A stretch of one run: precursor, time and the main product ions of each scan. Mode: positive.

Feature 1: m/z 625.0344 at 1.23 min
m/z         intensidad
623.0333    181
622.0294    1000
558.0166    50
540.0070    121
477.9901    44
475.9932    28
455.9871    22
393.9707    28

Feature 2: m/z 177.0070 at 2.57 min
m/z         intensidad
174.9733    105
163.0354    49
158.9722    78
152.9554    48
131.0672    191
130.0645    1000
103.0563    51

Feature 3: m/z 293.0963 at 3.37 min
m/z         intensidad
293.0956    104
247.0927    81
237.1082    62
233.0683    64
179.0671    56
166.0404    127
165.0468    1000
164.0397    536
163.0328    75
133.0514    65
131.0575    60
107.0737    59

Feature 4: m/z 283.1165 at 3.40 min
m/z         intensidad
170.0577    118
161.0129    29
159.0902    46
132.0804    33
131.0666    102
130.0651    1000
125.0699    45

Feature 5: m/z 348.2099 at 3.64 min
m/z         intensidad
348.2145    49
191.0655    78
186.1722    30
185.1722    178
184.1692    1000
165.0479    23
137.0622    35
131.0023    22
128.1062    57
123.1200    33
110.0960    38
84.0811     125

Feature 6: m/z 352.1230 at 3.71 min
m/z         intensidad
188.0800    26
172.0578    20
171.0552    135
165.0499    105
163.0338    44
146.0602    119
145.0762    1000
128.0507    27
118.0636    21

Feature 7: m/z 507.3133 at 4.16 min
m/z         intensidad
507.3120    1000
505.2961    123
356.0084    52
325.1017    45

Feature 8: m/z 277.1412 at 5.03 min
m/z         intensidad
277.1410    21
219.0567    546
202.0497    48
201.0463    1000
173.0496    90
171.0355    26
165.0484    42
164.0410    52
154.0811    22

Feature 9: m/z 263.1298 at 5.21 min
m/z         intensidad
263.1290    1000
261.1381    59
248.1066    260
247.0960    82
146.0714    55
106.0643    71

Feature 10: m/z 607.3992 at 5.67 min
m/z         intensidad
607.4037    1000
464.2393    40

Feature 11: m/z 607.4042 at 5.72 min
m/z         intensidad
607.4022    1000
511.1144    50
438.2038    81
437.1935    327
349.1674    60
319.1502    50
311.1465    63
301.1402    54
197.0781    49
137.0573    72

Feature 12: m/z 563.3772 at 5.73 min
m/z         intensidad
563.3778    1000
471.1662    36
438.1980    37
437.1866    54
245.1123    52
237.1080    38
235.1304    50
146.0894    34
137.0564    43
123.0422    43

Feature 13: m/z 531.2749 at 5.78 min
m/z         intensidad
263.1272    72
135.0796    62
133.0648    131
120.0885    124
119.0849    1000
91.0539     24

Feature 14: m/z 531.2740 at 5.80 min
m/z         intensidad
438.1989    72
437.1985    147
341.1619    56
263.1277    54
259.0817    58
142.9997    62
137.0555    52
135.0774    89
133.0647    180
120.0894    151
119.0850    1000
101.0614    52
89.0582     46

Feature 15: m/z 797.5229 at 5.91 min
m/z         intensidad
797.5248    960
795.4335    86
794.4439    245
793.4315    69
439.1942    49
438.1970    422
437.1956    1000
385.1854    92
383.1725    77
255.1229    64

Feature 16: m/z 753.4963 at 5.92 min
m/z         intensidad
753.4980    1000
750.4210    64
441.2148    31
438.2011    125
437.1940    764
343.1709    34
339.1779    29
329.1520    32

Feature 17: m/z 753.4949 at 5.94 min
m/z         intensidad
753.4971    1000
751.4050    49
439.1958    35
438.1957    183
437.1945    584
295.1249    29

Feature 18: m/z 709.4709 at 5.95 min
m/z         intensidad
709.4717    1000
438.1976    41
437.1939    214
237.1103    25
175.1153    22

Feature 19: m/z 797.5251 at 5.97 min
m/z         intensidad
797.5231    1000
795.5132    45
438.2010    58
437.1941    379
383.1720    43
181.0823    64

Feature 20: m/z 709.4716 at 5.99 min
m/z         intensidad
709.4695    1000
437.1911    107
195.0962    29

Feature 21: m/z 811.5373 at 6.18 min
m/z         intensidad
811.5399    1000
811.4210    33

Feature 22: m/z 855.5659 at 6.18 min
m/z         intensidad
855.5675    1000
295.1436    36
195.0993    35

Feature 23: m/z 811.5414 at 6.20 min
m/z         intensidad
811.5416    1000
809.5114    37
809.3668    32

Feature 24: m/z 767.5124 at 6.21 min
m/z         intensidad
767.5153    1000
181.0849    21

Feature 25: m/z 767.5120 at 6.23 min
m/z         intensidad
767.5142    1000
767.4038    31

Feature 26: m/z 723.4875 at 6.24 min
m/z         intensidad
723.4857    1000
437.1913    35
335.2253    29
179.0688    29

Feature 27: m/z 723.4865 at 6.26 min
m/z         intensidad
723.4845    1000
293.1389    18

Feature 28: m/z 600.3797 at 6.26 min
m/z         intensidad
600.3751    1000
305.1263    44
209.0750    58
123.0384    44
101.0953    56
89.0582     108

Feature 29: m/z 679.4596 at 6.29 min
m/z         intensidad
679.4594    1000
223.0924    29
189.1485    36
99.0463     27

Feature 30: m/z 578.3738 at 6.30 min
m/z         intensidad
575.3765    843
335.1865    632
181.0803    775
175.0329    680
134.0908    667
89.0590     1000

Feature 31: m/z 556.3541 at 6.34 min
m/z         intensidad
556.3506    1000
554.3405    82
311.1530    85
253.1363    43
237.1104    50
163.0727    43
133.0832    57
123.0802    64
123.0406    85

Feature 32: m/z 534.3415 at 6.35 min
m/z         intensidad
534.3392    1000
531.3331    57
357.1474    41
215.0567    33
205.0393    34
175.0278    31
145.1268    34
89.0599     73

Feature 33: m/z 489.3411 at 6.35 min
m/z         intensidad
489.3389    1000
487.3041    102
221.1283    37
139.0717    45
89.0589     65

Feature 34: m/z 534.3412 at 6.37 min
m/z         intensidad
534.3377    1000
531.3329    47
357.1497    66
269.1395    45
181.0827    36
89.0599     92
87.0418     40

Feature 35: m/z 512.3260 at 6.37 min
m/z         intensidad
512.3241    1000
509.3136    50
357.1500    48
251.1261    44
223.1015    45
133.0854    96
123.0410    88
89.0598     74

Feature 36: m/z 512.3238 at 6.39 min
m/z         intensidad
512.3250    1000
509.8154    80
239.0874    46
209.0781    67
197.0781    75
165.0874    48
140.0427    49
123.0410    64
89.0590     88

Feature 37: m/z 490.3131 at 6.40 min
m/z         intensidad
490.3105    1000
487.3130    98
431.2098    72
419.1744    215
405.1583    106
137.0563    77
133.0844    128
89.0577     102

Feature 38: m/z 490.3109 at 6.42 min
m/z         intensidad
490.3131    1000
487.3166    81
373.1429    61
157.0175    109
133.0890    70
97.0654     75
89.0605     94

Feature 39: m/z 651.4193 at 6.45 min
m/z         intensidad
651.4117    1000
649.4319    42
648.3931    63
357.1468    38
307.1516    49
145.1197    36
133.0874    40

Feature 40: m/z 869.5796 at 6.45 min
m/z         intensidad
869.7598    27
869.5791    1000

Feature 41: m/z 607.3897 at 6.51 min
m/z         intensidad
607.3850    1000
293.1375    32
253.1071    29
146.1246    32
133.0866    88
123.0406    67
112.9855    29
111.0827    30
89.0572     37

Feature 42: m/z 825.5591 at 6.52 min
m/z         intensidad
825.5547    1000
235.1278    23
137.0636    23

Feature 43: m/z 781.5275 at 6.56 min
m/z         intensidad
781.5323    1000
209.0833    30

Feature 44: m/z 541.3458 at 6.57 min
m/z         intensidad
541.3464    1000
538.3381    35
351.1782    27
345.1852    29
237.1092    36
209.0819    35
207.0976    28
133.0902    27
123.0782    28
123.0411    30
89.0594     32

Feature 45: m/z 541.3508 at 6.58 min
m/z         intensidad
541.3469    1000
539.2862    38
538.3317    45
424.2586    26
237.1118    46
209.0848    31
175.1002    30
147.0984    27
123.0436    26
89.0580     51

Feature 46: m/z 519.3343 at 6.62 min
m/z         intensidad
519.3330    1000
277.1463    26
231.0544    26
139.0731    29
123.0434    33
121.0632    27
89.0587     29

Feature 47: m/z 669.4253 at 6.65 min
m/z         intensidad
669.4180    1000
666.4181    14
665.9141    9
243.1203    9
237.1070    15
203.1633    13
159.1437    13
157.1031    13
147.1000    9
145.1196    11
133.0848    15
103.0779    12

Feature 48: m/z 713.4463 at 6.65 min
m/z         intensidad
713.4446    1000
680.9299    9
235.1250    8
209.0883    7
202.9923    7
197.0778    10
195.0996    13
181.0793    8
145.1245    8
103.0760    11
101.0964    9

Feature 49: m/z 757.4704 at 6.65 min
m/z         intensidad
757.4720    1000
385.1834    11
137.0573    15
123.0395    10

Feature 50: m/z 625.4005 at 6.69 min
m/z         intensidad
625.3922    117
623.0314    236
622.0294    1000
558.0186    47
541.0089    28
540.0059    132
477.9919    62
475.9940    32
455.9869    31
413.9764    25
393.9703    35

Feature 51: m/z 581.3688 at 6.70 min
m/z         intensidad
581.3658    1000
579.3487    27
578.3641    34
305.1346    24
193.0491    25
159.1398    23
145.1242    24
123.0417    21

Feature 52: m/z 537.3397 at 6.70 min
m/z         intensidad
537.3401    1000
535.2896    37
147.0997    32
133.0885    38
123.0396    37
89.0597     55

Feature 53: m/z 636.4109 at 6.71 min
m/z         intensidad
636.4066    1000
634.3922    58
633.3865    99
329.2007    30
309.1717    26
89.0593     55

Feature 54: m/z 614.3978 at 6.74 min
m/z         intensidad
614.3922    1000
498.7945    19
317.2113    22
311.1495    28
159.1391    22
133.0839    41
89.0601     49

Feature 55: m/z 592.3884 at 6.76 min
m/z         intensidad
592.3816    1000
589.3685    34
182.0891    20
177.1133    24
133.0844    36
89.0579     57

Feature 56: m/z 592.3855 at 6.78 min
m/z         intensidad
592.3776    1000
590.8800    17
590.3535    17
589.3673    16
211.1016    18
197.0749    23
133.0793    27
105.0688    21
89.0604     42
83.0860     18

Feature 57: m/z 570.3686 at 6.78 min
m/z         intensidad
570.3656    1000
567.3615    33
295.1512    37
237.1085    28
211.0928    25
177.1163    33
159.1407    29
137.0580    29
133.0841    67
125.0572    26
103.0767    46
97.0651     25
89.0583     37

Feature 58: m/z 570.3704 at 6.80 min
m/z         intensidad
570.3655    1000
567.8617    37
567.3573    34
357.2010    24
289.0651    28
209.0827    35
135.0806    27
105.0698    44
101.0937    25
89.0564     23

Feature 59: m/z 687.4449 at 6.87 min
m/z         intensidad
687.4407    1000
685.4282    51
685.3885    44
684.4376    29
371.1615    33
250.0408    31
197.0768    41
177.1138    28
153.0969    28
133.0865    66
103.0737    30
89.0586     28
87.0445     41

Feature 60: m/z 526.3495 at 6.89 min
m/z         intensidad
526.3453    1000
209.0809    44
207.0982    51
157.0189    46
137.0618    54
123.0827    47
123.0422    55
109.0668    46
89.0600     56

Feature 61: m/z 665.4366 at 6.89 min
m/z         intensidad
665.4319    1000
663.4368    25
662.4698    27
662.4008    28
409.2298    26
371.1661    57
295.1540    33
265.1753    29
237.1158    30
221.1151    28
203.1649    35
179.1181    32
177.1140    33
171.0111    28
133.0878    31
102.0664    28
89.0594     63

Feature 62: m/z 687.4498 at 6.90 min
m/z         intensidad
687.4477    1000
685.1089    59
371.1553    40
369.1954    39
311.1518    37
137.0570    48
89.0589     102

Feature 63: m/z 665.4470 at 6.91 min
m/z         intensidad
665.4405    1000
663.3950    28
237.1161    25
181.0880    31
133.0889    44
123.0422    40
103.0743    39
87.0457     25

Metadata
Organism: Ceratotherium simum simum
MS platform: maXis
Preparation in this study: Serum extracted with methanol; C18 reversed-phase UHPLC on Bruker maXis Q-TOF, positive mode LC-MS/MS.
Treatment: digested
Extract: methanol
Material: serum
Title: SD Zoo - Rhino serum - 2020
Tags: Rhino, serum metabolome
